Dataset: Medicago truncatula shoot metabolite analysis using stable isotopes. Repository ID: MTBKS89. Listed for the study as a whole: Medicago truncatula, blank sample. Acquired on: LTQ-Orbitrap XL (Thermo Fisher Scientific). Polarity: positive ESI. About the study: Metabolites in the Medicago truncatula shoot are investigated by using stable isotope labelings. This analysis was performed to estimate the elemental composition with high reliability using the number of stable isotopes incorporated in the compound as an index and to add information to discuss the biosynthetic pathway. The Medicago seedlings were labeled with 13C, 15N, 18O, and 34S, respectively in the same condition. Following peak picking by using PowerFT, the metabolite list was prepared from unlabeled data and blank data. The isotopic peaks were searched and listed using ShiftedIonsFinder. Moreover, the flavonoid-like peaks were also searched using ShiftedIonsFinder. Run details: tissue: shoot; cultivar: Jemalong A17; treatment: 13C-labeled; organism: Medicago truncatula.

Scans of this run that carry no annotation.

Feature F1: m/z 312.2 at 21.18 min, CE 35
109.1 (23), 127.0 (15), 130.1 (12), 131.1 (27), 132.1 (28), 144.0 (28), 145.0 (62), 146.2 (9), 174.2 (15), 175.2 (15), 176.3 (14), 206.3 (5), 218.0 (9), 237.3 (7), 238.3 (7), 240.3 (6), 242.2 (7), 252.4 (7), 254.3 (5), 266.3 (5), 267.2 (12), 268.3 (5), 270.2 (5), 271.1 (6), 276.3 (11), 282.1 (6), 283.6 (16), 284.2 (20), 288.6 (13), 294.1 (100), 295.2 (9), 297.2 (5), 300.6 (7), 302.6 (10), 303.3 (8), 312.4 (9)

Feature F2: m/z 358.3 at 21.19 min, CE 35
109.0 (23), 127.0 (17), 145.0 (100), 146.0 (8), 213.1 (6), 214.1 (9), 215.2 (6), 216.4 (3), 311.5 (9), 312.1 (29), 313.0 (33), 339.2 (7), 340.2 (6)

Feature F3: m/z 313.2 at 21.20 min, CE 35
109.0 (25), 127.1 (15), 131.1 (10), 132.1 (21), 145.1 (48), 146.0 (5), 174.2 (6), 175.3 (11), 176.3 (7), 177.1 (5), 190.2 (7), 207.3 (4), 238.7 (5), 249.8 (5), 251.2 (6), 254.2 (8), 255.3 (6), 265.9 (8), 267.1 (9), 268.3 (7), 269.2 (9), 270.4 (6), 271.2 (6), 272.1 (5), 277.2 (16), 281.1 (4), 283.4 (5), 284.6 (7), 285.3 (11), 295.1 (100), 296.1 (9), 297.0 (5), 298.3 (5), 300.8 (4), 303.8 (8), 304.5 (6)

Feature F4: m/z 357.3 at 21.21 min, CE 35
109.1 (23), 127.0 (16), 145.0 (100), 146.1 (5), 211.1 (4), 212.1 (8), 213.2 (12), 214.2 (9), 215.2 (5), 294.2 (3), 295.2 (3), 311.3 (12), 312.0 (46), 324.3 (4), 338.6 (4), 339.3 (14), 341.0 (4)

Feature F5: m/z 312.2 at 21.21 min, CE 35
109.0 (32), 114.2 (6), 126.9 (22), 131.0 (15), 132.1 (15), 144.1 (45), 145.1 (77), 146.2 (7), 175.1 (18), 176.2 (6), 185.2 (6), 205.5 (6), 222.3 (10), 237.4 (23), 238.2 (18), 239.4 (7), 241.2 (11), 248.6 (8), 259.6 (7), 266.1 (7), 267.2 (17), 268.3 (13), 269.2 (11), 270.3 (9), 271.0 (11), 275.2 (7), 276.2 (7), 280.3 (6), 284.1 (22), 288.9 (12), 294.1 (100), 295.1 (9), 296.0 (7), 297.3 (8), 303.0 (19), 312.4 (10)

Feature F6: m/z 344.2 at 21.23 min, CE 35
140.0 (10), 141.1 (4), 206.1 (86), 207.1 (30), 208.2 (10), 234.7 (4), 236.1 (25), 237.1 (30), 238.1 (16), 254.1 (10), 255.0 (11), 256.0 (4), 291.4 (4), 292.1 (12), 293.2 (17), 294.2 (8), 301.1 (7), 302.2 (6), 308.3 (5), 309.3 (12), 310.0 (82), 311.0 (100), 312.0 (33), 313.2 (7), 314.2 (7), 315.1 (4), 327.2 (5), 328.3 (6)

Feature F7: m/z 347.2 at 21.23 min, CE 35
206.2 (16), 207.2 (21), 208.2 (19), 236.9 (14), 238.1 (40), 255.4 (7), 256.1 (13), 293.3 (6), 294.1 (23), 302.3 (8), 303.3 (5), 309.9 (25), 311.2 (46), 312.0 (100), 315.2 (5), 329.3 (5)

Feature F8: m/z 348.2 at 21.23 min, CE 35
132.1 (4), 206.2 (9), 207.2 (13), 208.2 (14), 209.2 (13), 236.5 (7), 237.4 (8), 238.3 (12), 239.1 (33), 256.3 (7), 257.2 (11), 294.1 (5), 295.2 (21), 302.3 (4), 303.2 (13), 304.2 (7), 310.5 (16), 311.3 (23), 312.1 (26), 313.0 (100), 315.1 (4), 316.2 (6), 330.2 (5)

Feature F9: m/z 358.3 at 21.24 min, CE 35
109.1 (22), 127.0 (21), 145.0 (100), 146.1 (11), 212.2 (11), 213.2 (35), 214.2 (39), 215.2 (27), 216.3 (9), 295.3 (14), 296.3 (8), 311.4 (4), 312.4 (21), 313.1 (47), 320.5 (4), 321.2 (3), 325.3 (9), 326.3 (6), 339.5 (4), 340.3 (16), 341.4 (7), 342.3 (3), 348.6 (4)

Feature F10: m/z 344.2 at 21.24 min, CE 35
140.0 (7), 204.1 (5), 206.2 (80), 234.9 (3), 236.0 (29), 253.2 (3), 254.1 (11), 291.6 (4), 292.2 (17), 301.3 (3), 308.3 (4), 309.9 (100), 313.1 (12), 327.3 (5)

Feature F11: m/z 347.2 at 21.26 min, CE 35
140.1 (4), 206.0 (16), 207.2 (25), 208.2 (12), 209.1 (4), 235.9 (5), 237.1 (33), 238.1 (31), 239.1 (10), 254.4 (4), 255.2 (12), 256.1 (9), 293.2 (16), 294.1 (16), 295.2 (5), 301.0 (6), 302.1 (6), 303.3 (6), 309.3 (11), 310.4 (16), 311.1 (100), 312.0 (78), 313.0 (22), 314.2 (3), 329.3 (3)

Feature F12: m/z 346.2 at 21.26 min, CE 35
140.1 (3), 206.2 (19), 207.1 (27), 236.1 (8), 237.1 (34), 254.3 (3), 255.0 (12), 292.6 (7), 293.3 (16), 301.2 (4), 302.3 (3), 308.9 (12), 310.2 (18), 311.0 (100), 314.2 (6)

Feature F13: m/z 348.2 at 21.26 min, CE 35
132.1 (3), 206.1 (7), 207.1 (11), 208.1 (14), 209.2 (12), 235.9 (4), 236.9 (9), 238.0 (12), 239.0 (35), 256.3 (7), 257.2 (13), 294.1 (4), 295.1 (23), 301.9 (9), 303.2 (15), 304.4 (8), 310.6 (24), 311.2 (25), 312.2 (33), 313.0 (100), 316.2 (4), 330.3 (4)

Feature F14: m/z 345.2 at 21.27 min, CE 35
140.1 (8), 204.2 (6), 206.1 (81), 235.1 (6), 236.1 (37), 253.1 (4), 254.1 (13), 291.4 (4), 292.3 (23), 301.2 (4), 307.9 (6), 309.3 (30), 310.0 (100), 313.2 (11), 327.2 (7)

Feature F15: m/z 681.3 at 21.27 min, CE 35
301.2 (11), 319.2 (15), 337.1 (17), 631.1 (11), 645.2 (45), 648.7 (4), 663.2 (100)

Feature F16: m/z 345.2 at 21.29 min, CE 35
132.1 (4), 206.2 (13), 207.1 (21), 208.3 (9), 236.9 (33), 238.1 (28), 239.1 (4), 255.1 (12), 256.1 (12), 257.1 (3), 293.0 (17), 294.1 (16), 295.1 (3), 301.0 (4), 302.1 (5), 303.2 (7), 309.0 (5), 309.6 (5), 310.3 (14), 311.0 (100), 312.0 (88), 313.0 (17), 329.3 (4)

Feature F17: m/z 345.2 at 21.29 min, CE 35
206.2 (16), 207.1 (22), 236.2 (8), 237.1 (40), 254.1 (5), 255.1 (18), 292.6 (7), 293.2 (21), 301.2 (5), 308.9 (11), 310.5 (37), 311.1 (100), 314.2 (3), 328.3 (5)

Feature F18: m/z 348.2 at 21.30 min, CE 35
108.1 (4), 132.1 (4), 206.1 (5), 207.1 (7), 208.2 (8), 209.1 (8), 235.9 (4), 236.9 (9), 238.1 (13), 239.1 (36), 256.0 (5), 257.0 (14), 294.1 (5), 295.2 (25), 302.2 (4), 303.2 (12), 304.3 (8), 310.6 (20), 311.3 (22), 312.2 (40), 313.1 (100), 316.2 (4), 330.2 (5)

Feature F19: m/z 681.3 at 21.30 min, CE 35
301.1 (9), 319.2 (14), 337.1 (16), 631.1 (10), 645.2 (42), 649.2 (4), 663.2 (100)

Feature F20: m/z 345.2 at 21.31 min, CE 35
140.0 (4), 206.1 (44), 235.4 (7), 236.1 (28), 253.9 (14), 292.0 (20), 301.1 (5), 308.1 (6), 309.9 (100), 313.2 (7), 327.3 (5)

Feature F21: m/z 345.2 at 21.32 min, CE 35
105.8 (4), 108.0 (4), 132.1 (6), 206.3 (12), 207.2 (20), 208.2 (9), 236.4 (8), 237.1 (30), 238.2 (32), 239.2 (12), 254.6 (5), 255.3 (12), 256.1 (11), 257.2 (3), 293.1 (20), 294.1 (17), 295.1 (9), 301.4 (6), 302.2 (8), 303.2 (9), 308.8 (5), 310.5 (47), 311.1 (100), 312.0 (97), 313.0 (34), 328.4 (3), 329.2 (8), 330.2 (8)

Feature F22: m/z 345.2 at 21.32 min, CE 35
206.1 (13), 207.2 (18), 236.2 (10), 237.1 (38), 254.4 (6), 255.1 (15), 292.7 (9), 293.3 (19), 301.2 (6), 302.2 (3), 308.6 (3), 309.3 (5), 310.4 (28), 311.0 (100), 314.2 (4), 327.7 (3), 328.3 (5)

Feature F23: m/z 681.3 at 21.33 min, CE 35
259.2 (4), 301.2 (8), 319.2 (15), 337.0 (15), 631.1 (10), 645.2 (49), 649.3 (4), 663.2 (100)

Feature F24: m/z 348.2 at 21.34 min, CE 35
207.2 (4), 208.2 (6), 209.2 (5), 236.4 (4), 238.4 (9), 239.1 (25), 256.2 (5), 257.1 (12), 285.2 (3), 294.6 (4), 295.3 (16), 302.2 (3), 303.3 (13), 304.4 (6), 310.5 (7), 311.5 (15), 312.9 (100), 330.2 (9)

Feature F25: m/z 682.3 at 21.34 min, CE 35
301.2 (8), 302.2 (7), 319.2 (17), 320.3 (8), 337.2 (16), 338.1 (7), 345.9 (4), 632.0 (12), 645.2 (15), 646.2 (53), 649.4 (7), 650.4 (5), 663.2 (21), 664.3 (100)

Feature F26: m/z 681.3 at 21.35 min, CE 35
301.2 (11), 319.3 (15), 337.2 (18), 369.5 (5), 370.3 (5), 371.3 (7), 372.2 (4), 614.0 (6), 614.8 (10), 631.0 (13), 644.3 (9), 645.4 (68), 649.3 (6), 661.3 (4), 663.2 (100), 664.4 (12)

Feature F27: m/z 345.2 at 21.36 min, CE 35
206.1 (4), 207.1 (5), 208.2 (9), 237.2 (6), 238.1 (36), 255.6 (8), 256.2 (18), 294.1 (22), 301.2 (7), 302.3 (8), 303.2 (5), 304.6 (4), 309.9 (5), 311.3 (27), 312.0 (100), 315.3 (4), 328.6 (3), 329.2 (20), 330.2 (4), 338.0 (6)

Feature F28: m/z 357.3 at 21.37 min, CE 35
109.1 (24), 127.0 (17), 145.0 (100), 146.0 (6), 253.9 (20), 311.2 (11), 312.0 (58), 321.1 (5), 339.3 (21), 340.2 (3)

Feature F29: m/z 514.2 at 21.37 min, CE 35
346.3 (4), 469.3 (4), 482.2 (100), 495.4 (3), 496.3 (10)

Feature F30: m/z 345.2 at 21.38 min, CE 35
132.1 (3), 206.2 (16), 207.2 (16), 236.7 (11), 237.3 (27), 255.0 (30), 272.3 (3), 283.3 (7), 293.2 (15), 300.5 (7), 301.3 (10), 302.2 (6), 310.2 (13), 311.1 (100), 313.1 (4), 314.2 (7), 328.1 (33), 329.2 (5), 336.8 (5), 337.5 (7)

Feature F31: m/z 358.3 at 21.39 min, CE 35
109.1 (20), 127.0 (16), 145.0 (100), 146.0 (8), 254.0 (7), 255.0 (6), 310.8 (5), 312.0 (39), 313.0 (33), 339.3 (6), 340.3 (3)

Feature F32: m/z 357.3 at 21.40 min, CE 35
109.1 (23), 127.0 (16), 145.0 (100), 146.1 (6), 254.1 (8), 311.2 (12), 312.0 (46), 339.3 (12)

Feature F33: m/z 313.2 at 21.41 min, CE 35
109.1 (15), 127.1 (13), 145.0 (56), 171.2 (6), 177.0 (9), 178.1 (7), 181.2 (6), 199.2 (8), 228.3 (6), 231.4 (6), 251.1 (7), 253.1 (5), 254.2 (10), 255.3 (8), 256.3 (5), 257.2 (17), 265.4 (5), 267.2 (19), 268.3 (10), 269.1 (6), 270.4 (6), 271.4 (27), 272.3 (7), 277.4 (8), 281.4 (9), 284.2 (8), 285.3 (10), 295.1 (100), 296.2 (5), 297.5 (7), 298.3 (5), 299.1 (11), 301.1 (10), 304.0 (11), 304.8 (9), 312.9 (15)

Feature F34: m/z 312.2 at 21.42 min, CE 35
109.1 (45), 114.2 (8), 127.1 (30), 144.1 (43), 145.0 (100), 146.1 (7), 177.2 (16), 178.1 (10), 213.3 (7), 217.1 (14), 227.2 (8), 239.4 (7), 241.2 (7), 249.2 (9), 249.9 (8), 255.2 (16), 256.3 (17), 266.4 (10), 267.2 (31), 268.2 (12), 269.1 (11), 270.5 (9), 271.2 (21), 276.2 (13), 279.7 (7), 283.3 (11), 284.0 (39), 289.1 (7), 291.3 (11), 293.4 (21), 294.2 (82), 295.3 (16), 297.3 (10), 302.6 (16), 303.4 (23), 312.3 (17)

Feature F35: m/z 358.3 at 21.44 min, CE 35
109.1 (22), 127.0 (18), 145.0 (100), 146.1 (7), 255.1 (5), 312.0 (16), 313.0 (47), 340.3 (7), 341.3 (3)

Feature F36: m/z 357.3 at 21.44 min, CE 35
109.0 (22), 127.0 (19), 145.0 (100), 146.0 (5), 254.0 (5), 311.1 (13), 312.1 (50), 339.3 (14)

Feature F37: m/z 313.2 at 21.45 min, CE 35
109.1 (17), 127.1 (12), 144.9 (58), 181.2 (7), 183.1 (5), 199.1 (5), 203.2 (4), 214.4 (4), 227.6 (4), 235.1 (4), 239.0 (5), 240.1 (7), 241.2 (5), 251.0 (12), 254.4 (6), 255.3 (6), 257.3 (6), 267.3 (12), 268.3 (8), 269.2 (13), 270.3 (9), 271.2 (24), 272.2 (11), 277.2 (11), 280.1 (5), 283.4 (7), 284.5 (13), 285.3 (7), 290.3 (5), 292.4 (16), 295.1 (100), 296.3 (14), 298.3 (8), 299.3 (5), 302.1 (7), 304.1 (31)

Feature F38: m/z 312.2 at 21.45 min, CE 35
109.1 (48), 114.2 (10), 127.1 (30), 144.1 (39), 145.1 (100), 178.1 (9), 199.2 (10), 217.2 (24), 227.4 (14), 241.1 (15), 249.0 (11), 250.0 (21), 254.3 (15), 255.2 (16), 256.2 (8), 265.4 (11), 266.2 (15), 267.2 (39), 268.2 (19), 269.3 (20), 270.3 (18), 271.2 (31), 276.4 (12), 281.5 (8), 282.4 (12), 283.4 (10), 284.2 (26), 285.4 (8), 288.6 (22), 291.5 (11), 294.1 (91), 294.9 (19), 296.6 (13), 297.4 (13), 303.0 (16), 312.5 (12)

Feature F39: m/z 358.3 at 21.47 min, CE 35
109.1 (22), 127.0 (18), 145.0 (100), 146.0 (7), 255.0 (4), 311.4 (13), 312.1 (32), 313.0 (31), 339.3 (12), 340.3 (8), 341.2 (6)

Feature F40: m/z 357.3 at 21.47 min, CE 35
109.0 (22), 127.1 (17), 145.1 (100), 146.1 (4), 254.1 (5), 311.4 (18), 312.1 (48), 321.2 (4), 339.2 (28)
